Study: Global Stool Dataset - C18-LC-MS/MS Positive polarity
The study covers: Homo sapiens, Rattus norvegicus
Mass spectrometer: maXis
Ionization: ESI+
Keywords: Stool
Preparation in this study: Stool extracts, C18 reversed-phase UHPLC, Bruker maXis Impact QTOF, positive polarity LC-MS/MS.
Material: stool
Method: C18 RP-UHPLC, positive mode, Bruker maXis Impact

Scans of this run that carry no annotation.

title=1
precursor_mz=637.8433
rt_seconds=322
Mass	relative abundance
120.082	10.28
180.100	15.93
183.148	8.83
185.164	12.49
226.117	20.91
229.153	100.00
230.156	17.83
333.154	15.66
352.166	9.59
355.160	21.01

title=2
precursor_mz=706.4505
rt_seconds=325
Mass	relative abundance
133.086	5.26
166.087	4.03
177.113	5.54
180.101	16.37
250.138	4.81
303.168	11.01
343.169	4.78
402.198	4.12
438.160	8.51
706.451	100.00

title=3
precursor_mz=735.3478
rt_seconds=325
Mass	relative abundance
133.085	46.61
177.112	38.31
180.102	69.34
189.101	42.21
243.109	39.82
303.167	49.49
346.120	83.06
431.207	95.75
459.201	100.00
613.179	36.77

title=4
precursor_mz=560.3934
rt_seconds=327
Mass	relative abundance
120.082	5.46
166.087	6.07
180.102	9.56
301.154	5.22
307.125	5.11
317.104	3.86
439.142	4.93
522.091	7.59
540.096	3.73
560.393	100.00

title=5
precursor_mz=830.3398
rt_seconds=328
Mass	relative abundance
138.087	8.23
180.101	100.00
181.104	9.27
213.122	7.42
303.169	77.25
304.175	18.32
391.094	9.37
403.096	17.96
430.329	28.91
528.181	10.47

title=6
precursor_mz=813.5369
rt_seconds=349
Mass	relative abundance
307.238	12.48
325.246	30.62
335.230	15.15
353.241	100.00
354.244	26.49
371.251	56.98
389.260	98.68
390.264	29.93
407.271	50.88
408.275	13.33

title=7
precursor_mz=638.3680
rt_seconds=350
Mass	relative abundance
102.063	36.13
133.083	63.18
166.083	20.53
177.107	27.64
180.100	83.84
213.118	100.00
229.147	20.98
283.102	21.90
301.146	18.12
303.165	23.51

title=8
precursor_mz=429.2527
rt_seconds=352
Mass	relative abundance
165.087	22.29
166.082	19.13
181.102	20.91
211.144	16.97
258.113	17.07
291.189	15.98
293.206	20.91
303.128	17.85
414.219	21.59
429.253	100.00

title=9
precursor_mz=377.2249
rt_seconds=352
Mass	relative abundance
125.081	5.89
139.036	7.33
216.098	8.91
261.180	26.51
269.157	5.19
341.186	5.68
345.055	11.05
359.210	10.91
375.099	6.03
377.226	100.00

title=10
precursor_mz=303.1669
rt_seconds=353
Mass	relative abundance
110.068	33.13
120.079	21.89
135.030	100.00
136.035	22.80
153.039	25.32
156.073	21.66
180.099	82.03
182.089	19.27
198.107	28.47
220.178	24.33

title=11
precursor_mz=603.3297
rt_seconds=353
Mass	relative abundance
156.075	48.00
180.100	39.99
300.119	54.83
301.120	14.98
303.161	22.51
318.130	15.14
336.140	40.09
412.242	16.16
448.264	16.47
603.332	100.00

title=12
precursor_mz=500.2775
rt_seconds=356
Mass	relative abundance
124.074	7.89
166.085	6.84
180.101	7.26
380.328	71.83
381.331	27.81
398.336	5.93
399.342	8.26
417.355	5.17
497.301	6.82
500.277	100.00

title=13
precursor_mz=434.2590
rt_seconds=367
Mass	relative abundance
144.045	100.00
148.076	20.03
166.087	25.44
192.066	9.22
247.124	14.15
277.218	12.98
291.114	22.28
295.228	12.59
309.125	40.45
310.128	11.60

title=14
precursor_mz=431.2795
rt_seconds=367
Mass	relative abundance
144.045	100.00
146.027	13.34
148.076	14.36
166.087	19.95
247.123	13.15
277.217	16.17
291.115	21.51
295.229	10.52
309.126	43.36
431.279	31.15

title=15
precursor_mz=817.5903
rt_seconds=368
Mass	relative abundance
337.254	7.24
353.251	9.24
355.267	100.00
356.270	25.63
371.261	17.52
373.277	38.75
374.280	10.49
389.272	18.79
390.275	5.63
407.283	7.31

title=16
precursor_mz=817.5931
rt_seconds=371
Mass	relative abundance
337.257	6.77
355.268	100.00
356.271	27.25
371.262	6.97
373.278	36.25
374.282	9.97
389.272	7.29
391.288	4.74

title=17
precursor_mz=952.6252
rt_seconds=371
Mass	relative abundance
319.245	7.73
337.256	23.50
338.259	7.09
490.301	100.00
491.304	39.60
492.309	6.90
508.311	26.32
509.315	9.59
526.322	12.50
544.334	18.60

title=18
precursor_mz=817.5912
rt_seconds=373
Mass	relative abundance
337.255	6.48
355.267	100.00
356.271	22.08
371.261	5.34
373.278	44.53
374.280	10.10
389.272	4.69
391.287	6.20

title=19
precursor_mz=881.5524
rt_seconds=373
Mass	relative abundance
247.171	4.23
319.243	5.22
337.256	9.25
353.251	4.06
355.266	100.00
356.269	33.59
357.279	9.45
373.277	50.29
374.280	11.88
389.270	4.99

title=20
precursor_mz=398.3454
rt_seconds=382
Mass	relative abundance
98.097	4.26
126.128	0.66
396.326	0.65
398.346	100.00

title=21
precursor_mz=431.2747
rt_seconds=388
Mass	relative abundance
109.100	21.96
135.115	21.96
159.118	37.13
191.179	21.35
199.145	22.71
229.156	25.12
253.190	21.80
301.151	28.42
414.333	24.21
431.274	100.00

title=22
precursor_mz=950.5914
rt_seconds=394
Mass	relative abundance
337.249	18.24
338.252	5.80
490.292	100.00
491.294	30.25
508.302	34.89
509.304	11.35
526.312	19.25
527.315	6.23
544.323	22.35
545.326	6.48

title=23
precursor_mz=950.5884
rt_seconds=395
Mass	relative abundance
337.249	21.61
338.252	6.85
490.290	100.00
491.292	32.13
508.300	38.77
509.303	12.95
526.310	20.25
527.313	5.94
544.321	22.47
545.323	7.00

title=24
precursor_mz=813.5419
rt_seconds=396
Mass	relative abundance
307.238	10.60
335.233	15.58
353.243	100.00
354.246	24.33
355.255	9.70
371.254	41.28
372.257	12.70
389.264	54.20
390.266	15.16
407.274	33.42

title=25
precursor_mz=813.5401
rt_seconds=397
Mass	relative abundance
307.236	10.28
335.232	20.95
353.243	100.00
354.245	25.71
355.256	12.32
371.252	46.29
372.255	11.77
389.263	60.69
390.266	16.99
407.274	38.62

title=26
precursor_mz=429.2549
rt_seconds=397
Mass	relative abundance
105.068	7.32
109.100	5.84
121.098	6.12
133.100	7.52
157.098	9.28
159.115	6.80
292.218	6.48
301.148	6.60
353.247	6.60
429.255	100.00

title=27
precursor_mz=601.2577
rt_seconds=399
Mass	relative abundance
102.066	7.60
133.084	17.61
144.074	6.16
166.087	9.03
285.118	18.15
286.123	6.43
299.135	100.00
300.138	15.33
301.147	7.87
303.128	7.37

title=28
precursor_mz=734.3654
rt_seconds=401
Mass	relative abundance
144.076	7.68
166.087	15.11
180.100	15.61
303.169	8.96
305.105	28.00
307.121	68.80
308.123	11.53
430.189	14.37
432.204	100.00
433.207	34.94

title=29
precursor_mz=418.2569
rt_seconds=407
Mass	relative abundance
161.130	30.08
170.098	10.18
216.103	11.40
230.117	7.69
255.209	19.15
273.219	22.62
288.124	8.14
398.338	18.46
399.339	8.87
416.348	100.00

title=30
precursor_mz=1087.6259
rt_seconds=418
Mass	relative abundance
337.245	19.70
490.285	100.00
491.289	28.22
492.292	6.49
508.294	19.26
509.297	8.73
526.305	17.26
544.315	17.98
545.317	6.89
546.099	5.06

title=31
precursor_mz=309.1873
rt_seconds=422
Mass	relative abundance
131.081	39.38
147.116	55.52
148.005	60.25
157.101	46.07
166.016	46.46
183.115	39.77
215.103	39.38
282.125	100.00
291.135	90.97
300.133	62.99

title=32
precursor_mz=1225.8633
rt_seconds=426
Mass	relative abundance
355.262	62.40
356.265	13.59
373.273	100.00
374.275	25.68
391.282	6.88
799.566	6.74
817.578	23.03
818.582	11.14

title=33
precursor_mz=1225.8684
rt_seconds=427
Mass	relative abundance
355.263	56.59
356.266	15.05
373.274	100.00
374.277	23.12
391.283	6.65
799.570	4.90
817.581	19.56
818.584	9.34

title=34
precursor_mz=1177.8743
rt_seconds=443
Mass	relative abundance
339.266	8.99
357.275	100.00
358.278	28.52
359.281	4.49
375.285	10.34

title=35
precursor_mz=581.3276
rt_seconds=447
Mass	relative abundance
147.113	5.94
155.103	8.01
167.105	5.80
221.128	6.34
229.199	5.85
523.318	10.17
563.303	12.14
564.321	8.60
579.341	11.45
581.327	100.00

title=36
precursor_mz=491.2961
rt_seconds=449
Mass	relative abundance
131.086	32.47
159.116	27.69
161.135	24.80
165.088	50.88
203.141	29.59
213.161	44.31
292.140	27.83
475.268	27.37
489.279	44.48
491.294	100.00

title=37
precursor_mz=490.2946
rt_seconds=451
Mass	relative abundance
105.070	71.00
147.113	74.23
159.113	86.60
166.084	69.38
173.134	100.00
175.108	71.00
199.149	73.66
263.171	74.75
292.139	89.83
475.265	71.00

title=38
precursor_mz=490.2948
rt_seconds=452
Mass	relative abundance
105.071	61.91
145.098	100.00
175.151	83.94
185.131	68.80
205.158	68.80
253.148	65.14
263.157	100.00
357.272	60.11
471.281	58.25
490.290	60.99

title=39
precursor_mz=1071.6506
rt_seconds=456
Mass	relative abundance
337.253	22.63
490.294	100.00
491.298	28.15
492.301	7.10
508.305	39.72
509.308	18.49
526.315	28.78
527.317	8.29
544.327	27.15
545.328	10.52

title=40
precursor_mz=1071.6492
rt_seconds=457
Mass	relative abundance
337.251	26.39
338.256	8.92
490.294	100.00
491.298	35.82
508.304	46.75
509.310	14.17
526.316	33.84
527.317	8.15
544.326	34.03
545.330	12.62

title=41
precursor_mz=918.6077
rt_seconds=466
Mass	relative abundance
201.164	6.27
236.091	9.36
339.267	17.80
492.310	100.00
493.313	41.24
494.315	9.99
510.320	32.74
511.323	11.06
528.330	16.44
529.336	8.95

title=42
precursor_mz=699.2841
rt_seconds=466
Mass	relative abundance
137.027	10.01
159.119	2.52
401.191	2.80
492.312	2.75
503.243	4.50
562.258	21.81
563.262	24.34
564.265	6.32
620.303	3.24
699.283	100.00

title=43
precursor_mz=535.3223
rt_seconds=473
Mass	relative abundance
175.109	21.85
200.151	17.77
225.162	18.73
243.133	17.50
515.325	16.69
517.305	16.15
519.304	19.81
532.301	17.91
533.311	52.39
535.325	100.00

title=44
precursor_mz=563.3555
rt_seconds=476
Mass	relative abundance
93.075	26.73
135.116	25.63
145.098	28.22
173.135	26.73
215.183	29.52
269.190	34.69
286.184	26.73
295.211	30.40
561.340	74.12
563.353	100.00

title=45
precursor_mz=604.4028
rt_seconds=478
Mass	relative abundance
109.100	9.26
119.084	14.25
163.112	8.95
175.148	8.95
179.109	11.52
307.171	8.80
315.052	10.35
537.263	9.88
602.359	9.11
604.402	100.00

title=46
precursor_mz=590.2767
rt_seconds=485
Mass	relative abundance
147.120	47.29
159.118	38.77
173.130	36.23
175.146	51.56
189.162	37.99
218.080	35.86
316.160	36.23
339.266	57.57
492.311	100.00
590.273	55.22

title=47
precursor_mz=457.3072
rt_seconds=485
Mass	relative abundance
123.116	12.46
135.081	14.36
145.101	13.17
151.070	12.70
159.117	15.42
165.089	25.63
173.131	14.00
187.148	14.71
285.183	12.82
457.302	100.00

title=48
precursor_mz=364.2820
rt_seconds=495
Mass	relative abundance
105.069	9.70
121.098	13.51
145.099	9.09
153.058	9.22
154.932	12.29
168.057	8.97
282.167	10.32
306.278	9.09
362.265	15.72
364.282	100.00

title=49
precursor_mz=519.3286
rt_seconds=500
Mass	relative abundance
107.089	13.31
111.082	11.39
137.059	12.61
145.100	15.39
187.149	10.52
263.166	12.78
292.211	11.13
501.307	18.09
517.349	78.42
519.326	100.00

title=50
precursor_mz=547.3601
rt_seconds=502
Mass	relative abundance
135.114	23.01
145.100	23.19
173.131	29.86
491.301	24.67
492.082	24.49
510.093	36.91
529.350	21.89
531.353	25.05
545.344	55.27
547.362	100.00

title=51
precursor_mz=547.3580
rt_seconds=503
Mass	relative abundance
137.094	21.00
145.104	33.76
159.114	21.81
277.177	22.78
510.089	29.08
511.104	21.48
528.101	35.23
544.344	20.52
545.344	63.33
547.355	100.00

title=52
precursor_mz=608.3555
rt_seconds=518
Mass	relative abundance
189.128	10.35
245.185	9.93
271.093	14.20
273.113	10.35
590.348	24.61
591.342	10.77
605.369	13.07
606.365	14.76
606.373	9.72
608.355	100.00

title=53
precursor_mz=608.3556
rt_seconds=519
Mass	relative abundance
135.115	15.64
179.109	12.62
213.164	12.52
245.049	16.64
259.094	13.62
271.093	20.95
590.347	19.34
605.370	13.73
606.364	17.83
608.354	100.00

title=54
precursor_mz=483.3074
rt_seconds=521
Mass	relative abundance
145.101	29.20
151.076	20.90
165.089	29.42
166.091	20.29
184.071	28.81
191.105	23.54
281.213	20.08
333.240	31.84
463.301	22.51
483.308	100.00

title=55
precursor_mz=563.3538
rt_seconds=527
Mass	relative abundance
107.084	22.05
119.087	22.85
165.092	44.09
171.118	27.47
309.219	22.64
313.255	26.05
546.334	24.05
547.376	26.25
561.343	53.52
563.355	100.00

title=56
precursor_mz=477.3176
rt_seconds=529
Mass	relative abundance
131.085	13.26
147.080	12.10
165.091	100.00
203.107	16.36
205.119	24.39
219.139	10.84
306.280	14.43
398.254	11.71
426.346	15.88
477.313	23.62

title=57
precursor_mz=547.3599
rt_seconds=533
Mass	relative abundance
159.119	31.42
173.129	19.59
195.171	21.81
253.133	21.63
259.248	20.52
490.301	31.98
510.085	23.66
531.359	24.22
545.344	38.82
547.358	100.00

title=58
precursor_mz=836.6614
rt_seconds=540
Mass	relative abundance
137.136	16.16
161.106	12.04
180.102	16.77
251.193	14.33
263.136	11.28
278.227	11.13
501.353	14.33
548.326	11.89
834.457	12.04
836.662	100.00

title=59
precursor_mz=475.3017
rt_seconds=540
Mass	relative abundance
105.069	19.86
131.087	19.51
137.094	16.72
165.091	100.00
268.148	15.16
321.226	20.21
341.238	15.50
405.160	16.38
423.173	18.81
475.304	51.90

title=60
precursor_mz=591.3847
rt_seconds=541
Mass	relative abundance
163.146	27.15
173.129	26.25
175.148	26.25
236.095	27.69
299.136	57.13
494.321	28.93
512.340	29.81
571.451	26.61
589.369	61.96
591.380	100.00

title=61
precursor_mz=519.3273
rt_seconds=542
Mass	relative abundance
121.101	30.25
177.164	30.49
189.161	39.48
199.147	32.86
263.161	26.00
277.215	26.71
398.275	26.25
501.326	31.69
517.346	57.67
519.328	100.00

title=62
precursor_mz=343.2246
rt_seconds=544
Mass	relative abundance
95.080	14.49
111.084	14.09
126.021	23.94
149.139	17.10
275.141	14.09
292.126	15.09
312.188	14.09
316.668	14.89
340.044	14.89
343.225	100.00

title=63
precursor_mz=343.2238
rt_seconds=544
Mass	relative abundance
91.056	7.03
95.088	9.27
128.087	7.14
178.175	8.59
229.148	7.26
239.008	8.15
240.171	8.37
327.120	7.70
329.205	7.70
343.223	100.00

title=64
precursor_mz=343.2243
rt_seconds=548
Mass	relative abundance
107.088	5.49
123.120	10.89
130.077	5.96
152.078	6.03
177.168	5.96
195.080	9.88
196.083	6.03
231.203	5.80
327.084	5.33
343.223	100.00

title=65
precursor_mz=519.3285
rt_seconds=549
Mass	relative abundance
121.099	25.88
133.101	24.78
135.121	31.64
146.981	28.32
161.129	28.54
245.150	24.34
459.252	27.44
517.313	44.02
517.383	29.42
519.328	100.00

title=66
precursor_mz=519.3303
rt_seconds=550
Mass	relative abundance
145.100	27.10
163.113	28.86
175.149	21.45
223.064	24.95
279.159	23.00
297.166	33.52
459.250	25.93
517.311	25.93
517.346	28.27
519.325	100.00

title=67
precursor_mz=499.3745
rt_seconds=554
Mass	relative abundance
104.106	15.78
105.066	13.39
124.039	13.39
165.125	12.68
184.073	49.56
415.316	14.69
469.372	23.97
497.319	21.18
497.353	13.18
499.375	100.00

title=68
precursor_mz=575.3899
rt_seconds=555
Mass	relative abundance
121.101	24.05
123.084	23.05
128.065	19.04
187.148	22.05
237.157	23.45
245.046	19.84
291.192	27.25
409.311	19.24
573.370	43.90
575.388	100.00

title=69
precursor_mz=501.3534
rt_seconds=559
Mass	relative abundance
157.102	4.26
183.123	3.59
195.135	3.05
205.087	3.43
262.153	3.15
329.256	4.29
469.365	3.05
483.354	3.40
499.372	13.89
501.354	100.00

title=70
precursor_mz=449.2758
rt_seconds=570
Mass	relative abundance
105.071	12.79
179.057	10.58
272.126	51.07
290.138	100.00
291.138	12.70
308.148	52.64
309.149	19.96
412.255	12.51
430.255	10.86
449.274	14.99

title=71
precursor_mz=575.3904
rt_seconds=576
Mass	relative abundance
109.104	17.04
119.087	21.75
149.093	15.91
187.148	17.70
207.103	15.75
237.145	17.04
249.190	17.70
279.154	17.21
573.374	69.48
575.393	100.00

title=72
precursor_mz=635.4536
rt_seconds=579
Mass	relative abundance
225.077	16.66
243.089	17.30
335.126	16.92
337.205	83.98
338.207	28.03
339.216	18.55
355.216	100.00
356.219	17.68
632.453	13.76
633.409	26.51

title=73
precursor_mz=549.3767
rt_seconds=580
Mass	relative abundance
109.104	23.39
135.083	19.96
135.120	20.53
243.170	19.96
249.178	20.34
291.190	27.76
414.353	23.19
530.362	22.06
547.356	100.00
549.375	92.38

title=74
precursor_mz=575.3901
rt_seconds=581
Mass	relative abundance
149.093	20.37
197.131	20.56
249.186	18.33
251.205	22.60
261.143	18.33
281.173	25.20
381.275	18.88
557.381	22.60
573.371	55.37
575.389	100.00

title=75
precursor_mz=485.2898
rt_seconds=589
Mass	relative abundance
145.099	22.07
159.114	24.26
177.112	19.29
203.139	23.25
359.303	21.07
383.203	18.09
401.165	22.07
451.229	27.44
482.277	18.49
485.291	100.00

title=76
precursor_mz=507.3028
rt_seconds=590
Mass	relative abundance
147.118	19.31
171.113	11.88
243.171	13.60
248.212	11.66
287.151	20.91
482.283	17.71
504.298	21.14
504.793	11.66
505.347	25.27
507.303	100.00

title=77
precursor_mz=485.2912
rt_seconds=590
Mass	relative abundance
121.100	22.31
133.084	27.69
161.131	16.14
165.166	12.50
247.204	15.03
315.186	19.78
467.332	13.93
482.782	16.93
483.301	19.46
485.287	100.00

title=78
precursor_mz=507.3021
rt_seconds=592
Mass	relative abundance
119.083	22.17
132.086	16.36
135.077	16.21
149.134	16.66
159.119	18.51
227.143	26.15
249.183	15.91
359.138	17.13
505.350	34.25
507.301	100.00

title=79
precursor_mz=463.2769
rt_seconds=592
Mass	relative abundance
121.102	26.10
133.099	22.72
167.072	18.29
175.145	28.17
177.131	19.32
187.151	19.03
247.207	23.30
287.148	18.14
451.223	23.01
463.276	100.00

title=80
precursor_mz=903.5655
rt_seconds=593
Mass	relative abundance
133.086	2.27
177.112	2.79
279.236	2.48
291.231	6.68
292.234	2.64
452.247	2.33
617.250	2.60
795.264	2.27
883.571	3.37
903.563	100.00

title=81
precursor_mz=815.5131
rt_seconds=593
Mass	relative abundance
159.097	1.83
177.113	2.55
184.119	1.76
247.203	2.26
291.231	2.20
441.296	1.89
503.332	1.76
505.340	2.04
813.478	1.78
815.512	100.00

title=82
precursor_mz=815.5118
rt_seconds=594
Mass	relative abundance
133.081	1.88
211.132	1.20
247.208	1.54
248.206	1.54
267.859	1.24
469.293	1.32
505.346	1.48
605.765	1.18
747.201	1.37
815.513	100.00

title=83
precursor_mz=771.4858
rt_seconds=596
Mass	relative abundance
123.113	1.38
192.126	1.28
247.204	1.40
291.231	1.33
317.208	2.28
335.147	1.30
336.225	1.47
543.121	1.28
623.410	1.53
771.485	100.00

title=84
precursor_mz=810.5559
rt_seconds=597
Mass	relative abundance
131.069	27.83
133.086	90.04
165.091	28.64
177.112	94.09
247.205	66.80
248.210	31.10
291.230	100.00
292.237	23.24
531.371	29.47
810.554	66.46

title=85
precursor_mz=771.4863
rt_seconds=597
Mass	relative abundance
248.242	1.87
293.208	1.65
308.082	2.16
446.374	2.04
472.300	1.81
558.262	1.65
653.250	1.67
734.417	1.77
769.465	1.77
771.486	100.00

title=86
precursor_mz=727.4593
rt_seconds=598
Mass	relative abundance
166.056	2.16
181.095	2.02
215.182	2.35
251.203	1.97
292.233	2.00
311.283	2.02
447.253	2.21
590.327	2.29
724.511	3.55
727.459	100.00

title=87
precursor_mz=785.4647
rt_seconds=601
Mass	relative abundance
127.153	2.07
277.218	2.50
333.145	2.00
344.263	2.36
357.313	2.09
374.191	1.97
505.345	2.40
609.336	2.36
727.459	5.80
785.464	100.00

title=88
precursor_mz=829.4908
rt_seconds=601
Mass	relative abundance
133.089	3.78
147.114	3.78
257.196	4.04
273.858	3.78
463.319	3.78
532.363	7.03
540.761	3.88
553.122	7.98
827.505	4.83
829.489	100.00

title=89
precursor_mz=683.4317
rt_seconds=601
Mass	relative abundance
136.888	4.88
175.147	6.61
176.207	5.69
253.201	4.94
385.175	5.38
618.437	5.00
669.393	4.88
681.417	6.74
681.456	5.38
683.436	100.00

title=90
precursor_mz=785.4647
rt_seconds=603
Mass	relative abundance
103.038	2.57
191.146	3.15
247.204	2.63
279.236	3.77
291.230	2.85
319.220	3.00
486.286	3.89
564.308	3.28
727.467	3.06
785.465	100.00

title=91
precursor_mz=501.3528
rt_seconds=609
Mass	relative abundance
132.086	10.24
147.114	9.48
156.053	9.15
163.110	12.85
185.132	11.44
243.224	8.39
457.311	10.68
458.318	10.57
499.372	39.11
501.354	100.00

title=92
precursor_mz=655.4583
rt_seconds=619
Mass	relative abundance
335.172	7.37
337.182	72.61
338.187	13.07
353.198	9.52
355.193	100.00
356.197	22.45
357.196	8.85
371.192	6.07
373.201	10.78
653.388	32.08

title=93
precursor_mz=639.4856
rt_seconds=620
Mass	relative abundance
148.005	11.49
321.209	13.22
339.218	100.00
340.223	21.07
357.231	83.74
358.232	23.28
359.239	11.30
375.241	25.20
637.422	12.07
639.486	24.33

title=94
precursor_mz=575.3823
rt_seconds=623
Mass	relative abundance
140.066	7.15
161.133	6.91
167.067	7.92
311.216	8.51
323.255	8.74
325.195	7.32
353.226	8.62
517.368	11.46
573.376	12.76
575.380	100.00

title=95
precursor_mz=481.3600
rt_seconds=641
Mass	relative abundance
105.069	9.05
109.098	8.51
119.083	9.75
165.091	100.00
166.094	26.22
177.089	8.82
179.100	10.98
187.148	7.65
205.123	9.20
481.365	25.22

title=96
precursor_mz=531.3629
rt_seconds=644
Mass	relative abundance
119.086	14.21
133.100	19.92
135.114	20.30
165.087	16.05
176.983	21.40
185.131	15.50
227.178	14.39
273.187	18.08
529.351	58.11
531.366	100.00

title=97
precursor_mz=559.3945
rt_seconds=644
Mass	relative abundance
157.194	14.26
168.109	14.62
205.157	16.30
242.109	15.55
247.164	13.89
299.232	13.51
317.198	13.51
543.398	21.85
557.385	18.15
559.393	100.00

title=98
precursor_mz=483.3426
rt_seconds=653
Mass	relative abundance
139.110	10.31
165.090	10.09
301.144	9.65
319.262	10.09
320.264	11.18
321.278	16.55
480.314	14.92
481.313	11.95
481.364	22.36
483.344	100.00

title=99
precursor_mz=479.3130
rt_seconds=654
Mass	relative abundance
149.131	16.52
165.091	100.00
166.092	14.65
178.032	12.38
179.070	17.31
205.123	17.58
395.250	19.45
396.254	15.98
442.317	11.45
479.310	66.70

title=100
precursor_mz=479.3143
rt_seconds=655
Mass	relative abundance
109.070	14.71
130.063	14.54
130.090	13.67
133.108	15.05
165.092	100.00
191.177	20.76
213.170	18.86
235.170	19.90
395.256	20.24
479.313	39.62

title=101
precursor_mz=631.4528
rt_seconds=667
Mass	relative abundance
149.134	15.65
294.251	14.78
333.152	21.74
337.236	15.31
348.287	23.83
353.228	17.74
435.142	16.00
628.420	15.12
629.439	47.66
631.455	100.00

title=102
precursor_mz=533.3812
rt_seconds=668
Mass	relative abundance
119.086	14.56
143.085	19.51
161.130	13.88
205.157	12.23
263.166	12.63
272.173	10.58
281.178	17.31
437.345	13.88
531.365	26.93
533.381	100.00

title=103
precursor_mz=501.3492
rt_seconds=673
Mass	relative abundance
105.072	12.28
163.112	11.47
163.149	11.63
195.133	11.63
235.142	11.15
273.185	13.24
324.118	11.47
499.338	23.58
499.373	17.44
501.354	100.00

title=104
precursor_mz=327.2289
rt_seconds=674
Mass	relative abundance
91.054	10.83
114.983	11.33
159.082	11.66
177.015	11.17
183.072	11.00
217.025	12.67
263.233	10.83
286.191	10.67
325.200	16.33
327.232	100.00

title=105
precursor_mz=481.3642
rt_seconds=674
Mass	relative abundance
133.097	9.35
137.094	8.64
149.129	10.24
165.091	100.00
166.092	9.53
179.069	8.91
180.070	10.51
345.276	9.62
451.364	10.86
481.364	51.46

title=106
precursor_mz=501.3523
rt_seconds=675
Mass	relative abundance
93.070	12.93
96.087	13.48
155.011	13.11
185.075	13.11
223.061	13.29
247.174	13.29
263.111	13.66
317.245	23.13
499.366	34.42
501.353	100.00

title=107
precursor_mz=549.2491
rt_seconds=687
Mass	relative abundance
140.073	16.59
159.114	14.58
201.163	12.27
311.184	21.50
421.233	15.30
511.515	14.28
521.255	25.24
522.256	20.06
547.349	11.83
549.248	100.00

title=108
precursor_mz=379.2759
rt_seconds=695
Mass	relative abundance
108.043	30.62
110.063	19.87
136.039	100.00
137.042	18.57
145.001	12.37
154.049	12.59
184.988	11.84
295.133	11.84
315.153	17.04
360.253	34.74

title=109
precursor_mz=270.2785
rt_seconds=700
Mass	relative abundance
68.913	9.44
95.087	9.44
133.102	9.94
135.077	13.17
163.123	9.81
189.120	8.45
214.252	9.19
230.164	8.82
258.195	10.31
270.279	100.00

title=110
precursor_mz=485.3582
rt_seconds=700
Mass	relative abundance
189.159	12.14
209.047	10.37
294.175	10.78
321.276	40.80
322.281	16.92
327.231	10.23
474.540	10.37
483.340	11.87
483.379	16.10
485.357	100.00

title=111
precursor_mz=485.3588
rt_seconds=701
Mass	relative abundance
207.816	9.43
321.274	54.74
322.278	26.81
323.279	12.54
351.222	9.80
368.220	10.17
483.326	17.61
483.335	9.31
483.379	50.49
485.358	100.00

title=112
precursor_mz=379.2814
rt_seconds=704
Mass	relative abundance
101.957	16.24
108.048	12.26
124.063	14.69
136.039	100.00
164.030	13.99
295.137	15.37
313.143	13.65
339.228	14.69
360.254	24.87
379.279	81.15

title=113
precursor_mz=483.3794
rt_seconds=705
Mass	relative abundance
135.119	5.99
165.091	8.49
243.174	6.52
300.123	7.06
321.276	35.84
322.281	10.63
351.110	9.92
354.224	7.33
481.361	16.89
483.380	100.00

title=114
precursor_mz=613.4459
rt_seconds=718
Mass	relative abundance
119.086	25.95
163.144	13.15
269.099	14.54
277.211	18.33
278.216	15.39
335.167	16.43
335.216	25.27
595.430	13.15
610.406	15.39
613.443	100.00

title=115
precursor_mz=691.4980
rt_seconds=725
Mass	relative abundance
109.115	11.67
146.091	11.20
322.153	11.67
329.252	11.99
397.252	11.51
411.271	14.36
485.361	20.98
537.641	11.04
689.496	23.02
691.495	100.00

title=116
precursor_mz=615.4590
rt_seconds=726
Mass	relative abundance
240.186	13.11
279.230	16.21
315.251	12.76
317.215	14.58
319.222	16.39
485.361	13.84
597.446	23.32
598.453	12.76
613.440	38.43
615.458	100.00

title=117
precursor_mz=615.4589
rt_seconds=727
Mass	relative abundance
133.105	14.12
235.133	14.73
301.139	12.30
317.204	12.79
320.218	12.30
334.212	11.94
335.225	12.43
339.295	11.08
613.447	33.01
615.458	100.00

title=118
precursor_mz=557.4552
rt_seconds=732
Mass	relative abundance
95.082	30.96
119.084	31.81
121.104	25.56
145.097	34.08
147.119	52.00
279.159	34.94
303.248	28.42
317.248	28.98
555.307	26.42
557.455	100.00
